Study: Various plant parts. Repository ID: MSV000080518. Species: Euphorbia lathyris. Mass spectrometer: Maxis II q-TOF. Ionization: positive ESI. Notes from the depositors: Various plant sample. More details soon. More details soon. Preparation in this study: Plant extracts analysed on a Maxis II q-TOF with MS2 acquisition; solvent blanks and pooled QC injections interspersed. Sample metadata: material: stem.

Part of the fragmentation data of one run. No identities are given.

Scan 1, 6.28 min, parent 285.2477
138.0899:100 156.1003:56 139.0941:13 268.2222:6 157.1061:5 156.1286:5 110.0931:4 174.1094:3 111.0801:3 145.8810:2

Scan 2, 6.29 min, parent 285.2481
138.0900:100 156.0996:46 139.0939:9 174.1092:6 157.1032:3 110.0929:2 268.2220:2 71.0899:2 269.2573:2 85.0649:2

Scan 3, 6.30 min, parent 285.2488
138.0904:100 156.1005:64 157.1046:11 139.0922:7 110.0950:6 268.2231:4 111.0817:4 251.2011:4 94.9646:2 138.1211:2

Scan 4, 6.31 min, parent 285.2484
138.0907:100 156.1012:80 110.0951:15 139.0921:9 174.1168:8 229.0482:6 113.1310:4 89.0620:3 90.9763:3 235.1066:3

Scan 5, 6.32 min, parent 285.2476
138.0901:100 156.1009:81 139.0919:11 268.2164:6 157.1049:6 71.0889:5 93.0710:4 112.1127:3 138.0396:3 229.0739:3

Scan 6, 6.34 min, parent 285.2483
138.0903:100 156.0997:62 139.0927:13 174.1105:9 113.1302:5 95.0857:3 229.0479:3 285.2513:2 71.0864:2 82.9567:2

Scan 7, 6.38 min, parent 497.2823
497.2869:100 313.1776:65 295.1670:27 314.1811:11 107.0489:10 296.1696:8 149.0950:7 331.1877:6 251.1393:6 267.1700:6

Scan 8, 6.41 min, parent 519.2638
519.2693:100 353.1703:56 354.1733:13 335.1569:5 355.1766:2

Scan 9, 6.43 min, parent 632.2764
311.1617:100 293.1521:49 265.1562:29 312.1649:23 283.1664:18 467.2054:16 105.0321:14 415.1880:11 433.1988:10 247.1484:10

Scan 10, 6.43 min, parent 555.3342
295.1691:100 296.1711:50 313.1746:26 355.1837:23 213.0845:20 293.1549:15 297.1708:14 314.1861:14 355.2322:13 277.1510:13

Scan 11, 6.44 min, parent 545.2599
545.2652:100 379.1652:43 378.1694:12 380.1711:9 335.1583:6 361.1603:4 189.0824:3 397.1762:3 449.3839:2 313.1757:2

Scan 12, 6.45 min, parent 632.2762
311.1617:100 293.1518:56 265.1568:25 312.1653:23 105.0333:16 283.1671:16 467.2007:14 275.1404:12 247.1463:10 297.1087:9

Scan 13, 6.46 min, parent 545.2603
545.2650:100 379.1660:41 378.1679:9 380.1690:8 335.1545:4 361.1566:3 449.3901:3 313.1693:2 353.1677:2 299.1450:2

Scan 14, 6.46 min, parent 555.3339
295.1651:100 311.1608:80 329.1747:43 89.0597:42 267.1730:41 296.1655:40 371.2260:37 159.0762:37 107.0496:30 313.1719:30

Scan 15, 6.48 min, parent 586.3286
311.1625:100 293.1526:42 149.0953:26 312.1663:26 265.1566:22 88.0760:19 107.0488:17 283.1678:16 313.1794:15 329.1732:15

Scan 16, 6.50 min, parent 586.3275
311.1623:100 293.1506:42 265.1573:24 312.1653:23 149.0963:20 283.1679:18 107.0483:16 313.1759:14 519.2689:13 329.1735:13

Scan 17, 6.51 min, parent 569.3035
311.1621:100 293.1523:56 107.0485:39 265.1589:26 312.1638:19 385.2013:16 329.1733:14 247.1477:14 283.1702:12 275.1372:10

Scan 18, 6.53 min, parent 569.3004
311.1618:100 293.1523:55 312.1644:27 265.1570:25 385.1966:23 107.0479:19 149.0947:15 283.1666:15 329.1694:15 247.1466:15

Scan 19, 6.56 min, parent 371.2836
200.1253:100 182.1162:92 242.1378:27 136.1107:22 164.1066:17 201.1289:14 155.1058:13 183.1198:11 312.2496:11 354.2646:10

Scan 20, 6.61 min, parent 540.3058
357.1849:100 295.1668:76 313.1776:34 267.1734:29 358.1879:26 523.2856:26 356.1895:25 296.1711:14 277.1557:13 239.1758:10

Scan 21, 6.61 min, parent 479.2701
295.1668:100 313.1773:83 149.0956:53 267.1721:38 107.0488:36 296.1707:20 314.1806:19 277.1550:16 285.1846:14 479.2773:13

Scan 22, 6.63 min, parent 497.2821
497.2880:100 313.1778:72 295.1674:33 314.1801:15 267.1728:14 149.0950:9 107.0485:8 251.1407:7 277.1561:7 296.1703:7

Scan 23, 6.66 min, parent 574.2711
295.1673:100 313.1778:79 267.1716:35 417.2034:26 296.1696:24 105.0331:22 277.1570:20 314.1794:18 191.1053:17 249.1616:14

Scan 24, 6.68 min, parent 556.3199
295.1674:100 267.1725:66 313.1780:36 296.1698:19 227.1045:19 277.1571:16 268.1742:15 149.0949:12 107.0480:12 225.1263:11

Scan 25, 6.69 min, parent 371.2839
200.1262:100 182.1161:83 242.1376:26 164.1043:18 155.1064:17 312.2516:15 183.1189:11 136.1110:11 201.1286:9 354.2581:6

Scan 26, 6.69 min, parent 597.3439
311.1615:100 313.1747:79 102.0933:59 295.1688:43 473.1670:42 283.1676:38 173.0969:35 137.0944:33 597.3492:31 171.0777:28

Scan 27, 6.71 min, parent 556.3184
295.1674:100 267.1724:69 313.1768:42 227.1050:24 296.1696:23 277.1557:20 149.0955:17 268.1747:16 107.0485:12 239.1782:11

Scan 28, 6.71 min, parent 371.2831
200.1266:100 182.1161:81 242.1368:24 136.1113:20 155.1065:18 164.1059:18 312.2507:16 183.1214:12 201.1276:11 137.0965:7

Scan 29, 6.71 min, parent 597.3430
313.1792:100 311.1623:72 283.1685:44 473.1666:40 275.1393:34 223.1069:32 265.1628:29 203.1065:26 293.1497:25 161.1000:24

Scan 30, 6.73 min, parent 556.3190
295.1677:100 267.1718:63 313.1774:38 296.1700:21 227.1053:18 277.1552:16 268.1758:14 149.0947:13 107.0486:11 225.1245:10

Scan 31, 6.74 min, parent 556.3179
295.1671:100 267.1727:66 313.1777:36 296.1696:22 227.1046:18 277.1557:16 149.0956:15 268.1759:15 239.1770:12 225.1261:12

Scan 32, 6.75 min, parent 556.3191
295.1677:100 267.1724:74 313.1768:38 296.1710:23 227.1047:19 149.0948:17 277.1568:16 268.1748:14 107.0483:11 239.1784:10

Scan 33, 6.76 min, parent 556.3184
295.1670:100 267.1721:69 313.1770:38 296.1700:20 227.1051:19 277.1564:16 268.1754:14 149.0949:12 239.1780:12 107.0479:11

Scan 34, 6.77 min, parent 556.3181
295.1667:100 267.1718:72 313.1776:42 296.1696:21 277.1563:17 227.1053:17 268.1767:15 149.0946:15 225.1250:12 107.0489:11

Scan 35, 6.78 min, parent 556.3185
295.1669:100 267.1722:69 313.1768:40 296.1702:21 227.1039:18 277.1555:17 268.1762:17 149.0948:15 225.1250:12 107.0479:12

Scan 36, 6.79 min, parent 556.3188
295.1669:100 267.1722:74 313.1776:38 296.1694:23 227.1053:21 277.1563:18 149.0947:16 268.1760:14 225.1257:12 239.1773:11

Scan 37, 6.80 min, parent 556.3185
295.1673:100 267.1720:77 313.1777:39 296.1699:23 227.1054:21 277.1571:16 149.0946:16 268.1754:15 225.1249:13 107.0484:13

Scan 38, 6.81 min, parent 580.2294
457.1973:100 458.2009:29 335.1590:25 459.1994:6 336.1644:4 457.2675:4 439.1878:2 411.1733:2 295.1676:1 440.1936:1

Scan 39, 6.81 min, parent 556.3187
295.1675:100 267.1725:67 313.1781:36 296.1698:20 227.1059:17 277.1572:17 149.0951:14 268.1750:14 107.0481:13 225.1252:13

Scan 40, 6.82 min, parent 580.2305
457.1954:100 458.1991:41 335.1595:27 580.2382:17 336.1636:8 459.2064:5 439.1859:2 353.1735:2 411.1765:2 317.1512:1

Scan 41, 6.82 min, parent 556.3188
295.1677:100 267.1722:70 313.1776:42 296.1708:22 227.1056:20 149.0953:17 277.1562:17 268.1766:14 107.0488:13 225.1260:13

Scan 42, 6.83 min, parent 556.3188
295.1671:100 267.1724:73 313.1776:40 296.1705:22 227.1048:20 277.1566:19 149.0953:15 268.1761:14 107.0483:12 225.1249:11

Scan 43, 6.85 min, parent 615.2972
311.1614:100 293.1493:65 313.1770:51 295.1652:38 275.1425:35 107.0488:23 253.1176:23 265.1564:23 283.1667:22 312.1599:22

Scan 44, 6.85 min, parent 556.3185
295.1675:100 267.1727:72 313.1781:41 296.1717:22 227.1053:21 149.0948:17 277.1565:17 268.1750:14 107.0483:14 225.1250:14

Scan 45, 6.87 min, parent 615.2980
311.1617:100 293.1521:77 295.1659:58 265.1563:52 313.1768:30 107.0502:28 283.1708:27 294.1512:25 277.1578:24 312.1635:24

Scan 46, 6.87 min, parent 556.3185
295.1675:100 267.1727:70 313.1775:40 296.1708:22 277.1565:19 227.1053:17 149.0950:16 268.1758:14 107.0487:14 225.1255:13

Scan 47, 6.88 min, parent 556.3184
295.1678:100 267.1725:71 313.1776:40 296.1711:22 227.1046:18 277.1569:17 149.0948:15 268.1759:14 107.0487:12 225.1255:11

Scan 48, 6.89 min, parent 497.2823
497.2865:100 313.1771:90 295.1674:30 314.1824:22 149.0947:21 251.1389:10 267.1725:10 107.0480:9 225.1259:8 331.1876:8

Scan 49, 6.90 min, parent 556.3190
295.1671:100 267.1722:70 313.1778:40 296.1699:22 227.1054:19 277.1565:18 149.0943:17 268.1750:14 107.0486:13 239.1764:12

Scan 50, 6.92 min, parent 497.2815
497.2853:100 313.1761:91 295.1646:27 149.0944:24 314.1831:20 267.1721:15 297.1808:9 211.1114:9 107.0486:7 225.1262:7

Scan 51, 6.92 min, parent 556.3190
295.1668:100 267.1722:79 313.1767:47 296.1697:26 554.4649:24 227.1043:21 149.0947:20 277.1551:20 107.0490:15 268.1764:14

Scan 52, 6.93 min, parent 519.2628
519.2673:100 353.1696:51 354.1734:10 335.1609:5 354.2210:2 355.1754:1 371.1799:1 394.1978:1 425.3732:1 500.3656:1

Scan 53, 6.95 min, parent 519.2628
519.2689:100 353.1699:46 354.1735:10 335.1575:4 355.1795:2 295.1639:1 371.1820:1 309.1777:1 356.4045:1

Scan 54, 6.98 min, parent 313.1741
313.1775:100 295.1673:10 123.0794:5 267.1740:5 225.1280:4 199.1089:4 207.1144:3 217.1208:3 211.1108:2 197.0955:2

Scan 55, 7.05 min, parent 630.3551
311.1624:100 293.1522:88 265.1571:35 283.1649:20 312.1659:19 371.1823:18 294.1561:16 237.1621:15 367.1859:13 275.1429:12

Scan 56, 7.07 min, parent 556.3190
295.1667:100 267.1719:69 554.4645:49 313.1773:35 149.0950:26 296.1695:22 277.1556:17 227.1043:16 107.0483:16 268.1775:12

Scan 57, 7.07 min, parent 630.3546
311.1614:100 293.1512:91 265.1554:54 283.1672:32 312.1641:19 371.1805:19 294.1555:18 247.1458:17 151.1106:16 353.1721:16

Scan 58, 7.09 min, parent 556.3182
295.1671:100 554.4644:98 267.1713:73 313.1768:41 149.0935:32 296.1693:25 227.1043:19 268.1765:19 107.0473:18 277.1552:18

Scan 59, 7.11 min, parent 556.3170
554.4648:100 295.1671:85 267.1708:57 313.1770:25 107.0481:24 149.0962:22 206.1504:16 277.1550:15 227.1017:13 268.1747:13

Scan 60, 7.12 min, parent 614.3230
311.1615:100 293.1514:42 312.1644:23 265.1566:22 107.0475:17 149.0950:16 283.1666:13 294.1546:9 247.1452:9 275.1409:9

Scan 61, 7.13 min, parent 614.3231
311.1612:100 293.1510:43 312.1648:23 265.1563:21 149.0949:18 107.0486:16 283.1670:14 247.1467:11 275.1402:9 294.1548:9

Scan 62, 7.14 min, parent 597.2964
311.1617:100 293.1525:40 312.1609:18 265.1541:16 275.1454:16 107.0471:16 247.1461:14 283.1685:13 195.1154:13 149.0921:11

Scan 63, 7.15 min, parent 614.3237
311.1618:100 293.1508:43 265.1562:22 312.1661:21 107.0486:19 149.0947:19 283.1676:14 247.1467:11 275.1408:11 294.1546:10

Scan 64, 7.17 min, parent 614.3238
311.1628:100 293.1512:44 265.1570:25 312.1646:22 149.0949:17 107.0484:16 283.1674:15 275.1407:10 247.1455:10 294.1549:10

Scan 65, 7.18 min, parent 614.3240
311.1627:100 293.1516:39 265.1569:24 312.1659:21 107.0485:19 149.0950:17 283.1672:13 275.1402:10 247.1472:9 294.1551:9

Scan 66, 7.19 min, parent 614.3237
311.1631:100 293.1522:45 265.1570:25 312.1667:21 107.0488:18 149.0947:17 283.1672:13 275.1417:12 247.1473:10 294.1556:8

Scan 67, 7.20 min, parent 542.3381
313.1782:100 295.1673:97 267.1732:60 177.1267:46 314.1815:27 285.1829:25 296.1728:21 277.1575:18 107.0481:17 283.1678:16

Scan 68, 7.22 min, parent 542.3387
313.1772:100 295.1666:94 267.1725:58 177.1261:48 277.1580:22 285.1829:20 283.1653:19 227.1061:19 314.1808:19 296.1733:18

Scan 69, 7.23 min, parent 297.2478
150.0903:100 168.0989:59 151.0953:16 71.0899:6 169.1048:3 186.1091:2 263.2374:2 81.0683:2 81.0343:2 127.0358:2

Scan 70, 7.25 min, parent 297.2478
150.0896:100 168.0999:56 151.0949:17 169.1041:5 186.1131:3 71.0860:2 122.0956:2 105.0657:2 95.0863:2 280.2304:2

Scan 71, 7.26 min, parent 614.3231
311.1626:100 293.1511:44 265.1563:24 312.1652:23 107.0488:19 149.0944:18 283.1675:15 275.1408:11 247.1463:11 294.1547:9

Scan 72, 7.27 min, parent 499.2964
499.3038:100 313.1768:58 295.1668:25 314.1801:18 267.1711:15 151.1120:12 251.1419:9 225.1275:7 211.1093:7 285.1838:6

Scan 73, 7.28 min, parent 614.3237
311.1623:100 293.1513:45 265.1565:23 312.1655:22 107.0486:20 149.0945:18 283.1672:15 247.1456:11 275.1405:10 294.1540:8

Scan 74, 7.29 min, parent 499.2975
499.3032:100 313.1775:74 295.1664:30 314.1810:15 151.1104:13 251.1403:10 267.1690:10 296.1713:8 211.1109:7 207.1165:6

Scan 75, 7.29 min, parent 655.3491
311.1615:100 133.0863:81 151.1140:72 283.1716:47 337.1545:43 265.1608:43 521.3118:40 334.1625:36 397.1840:36 309.1667:34

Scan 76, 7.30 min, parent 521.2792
521.2861:100 353.1714:50 354.1727:11 335.1602:4 355.1765:1 309.1771:1 354.2214:1 336.1584:1 107.0484:1 265.1541:1

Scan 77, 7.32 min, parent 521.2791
521.2856:100 353.1701:51 354.1735:12 335.1604:6 149.0938:2 355.1784:2 107.0504:1 353.2505:1 191.1023:1 336.1660:1

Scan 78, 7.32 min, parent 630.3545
311.1612:100 293.1511:93 265.1560:41 312.1653:25 283.1696:21 294.1535:18 371.1839:18 227.1041:18 151.1103:15 445.2178:15

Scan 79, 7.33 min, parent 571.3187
311.1624:100 293.1501:63 371.2236:48 151.1104:48 177.1095:32 283.1683:32 312.1648:19 265.1563:19 133.0880:18 89.0598:16

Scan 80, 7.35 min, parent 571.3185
311.1611:100 293.1492:67 151.1113:66 371.2238:57 265.1582:48 133.0848:42 385.1989:27 247.1453:25 161.0977:22 308.1471:21

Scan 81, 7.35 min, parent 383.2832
212.1254:100 194.1163:92 176.1045:22 254.1370:20 195.1198:14 324.2519:12 213.1299:12 167.1042:10 366.2588:7 148.1116:6

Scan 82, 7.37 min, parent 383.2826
194.1161:100 212.1263:93 176.1056:20 254.1370:16 167.1047:15 324.2514:13 213.1282:12 195.1166:10 148.1122:7 366.2624:5

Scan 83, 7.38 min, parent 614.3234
311.1622:100 293.1514:41 312.1651:22 265.1566:20 149.0952:17 107.0489:17 283.1667:15 275.1414:12 247.1450:9 294.1548:8

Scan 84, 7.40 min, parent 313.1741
313.1781:100 295.1660:11 267.1727:7 225.1267:5 123.0795:4 207.1147:4 211.1101:3 253.1213:3 285.1838:3 171.0791:3

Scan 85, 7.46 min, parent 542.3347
295.1673:100 313.1774:80 357.1845:57 267.1718:48 177.1254:27 296.1706:22 314.1804:17 277.1567:15 358.1882:14 285.1828:13

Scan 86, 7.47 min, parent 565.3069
293.1492:100 311.1623:98 107.0487:90 149.0961:63 563.2956:56 265.1559:53 294.1554:27 395.1792:24 399.2177:24 283.1686:19

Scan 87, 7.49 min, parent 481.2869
151.1101:100 295.1668:90 313.1780:88 267.1725:39 283.1723:30 463.2858:24 296.1711:19 314.1813:17 277.1552:16 285.1820:15

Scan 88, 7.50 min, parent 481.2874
295.1680:100 313.1776:89 151.1101:79 267.1732:39 463.2823:30 296.1747:24 283.1714:22 314.1805:18 481.2943:15 277.1543:13

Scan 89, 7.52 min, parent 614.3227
311.1627:100 293.1523:40 149.0957:31 312.1650:23 265.1569:21 107.0484:15 283.1679:14 247.1466:10 275.1419:9 294.1566:8

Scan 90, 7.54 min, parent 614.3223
311.1624:100 293.1520:41 149.0953:38 312.1660:23 265.1562:19 283.1680:17 107.0481:13 275.1402:9 294.1543:9 247.1463:7

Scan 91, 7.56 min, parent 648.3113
481.2192:100 648.3194:82 482.2202:25 393.1647:18 453.1880:10 483.2201:7 293.1498:7 333.1402:6 289.1383:6 421.1978:4

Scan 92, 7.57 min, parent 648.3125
648.3210:100 481.2167:95 482.2210:28 393.1654:12 453.1847:10 333.1441:8 289.1425:5 421.1965:4 483.2195:4 311.1664:4

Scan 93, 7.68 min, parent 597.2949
311.1619:100 149.0945:37 293.1518:36 107.0484:23 265.1573:21 312.1657:19 283.1662:17 275.1366:11 147.0795:10 195.1117:8

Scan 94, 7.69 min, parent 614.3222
311.1621:100 293.1515:41 149.0945:34 312.1656:24 265.1566:21 283.1662:13 275.1400:12 107.0485:11 247.1464:9 294.1549:8

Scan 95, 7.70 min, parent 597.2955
311.1619:100 149.0948:49 293.1512:47 265.1552:35 283.1671:23 107.0478:20 312.1631:18 275.1382:13 247.1442:12 251.1380:11

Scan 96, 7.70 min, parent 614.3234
311.1619:100 293.1514:40 149.0948:33 265.1561:23 312.1650:21 107.0483:14 283.1671:12 275.1412:11 247.1454:10 294.1565:7

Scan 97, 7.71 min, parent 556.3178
295.1669:100 267.1726:52 313.1776:50 277.1562:20 296.1709:18 355.1882:16 249.1634:12 337.1774:11 227.1035:11 225.1255:11

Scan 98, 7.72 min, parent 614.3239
311.1615:100 293.1517:41 149.0951:33 312.1661:22 265.1572:21 283.1678:12 107.0483:12 275.1410:9 294.1540:8 353.1722:8

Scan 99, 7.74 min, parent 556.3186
295.1671:100 313.1781:61 267.1732:58 277.1567:21 296.1696:19 355.1886:17 227.1061:15 149.0953:14 225.1268:13 337.1779:12

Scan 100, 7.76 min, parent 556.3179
295.1676:100 313.1778:52 267.1727:51 277.1564:17 296.1703:17 355.1883:16 227.1053:13 337.1774:13 149.0957:12 249.1617:12
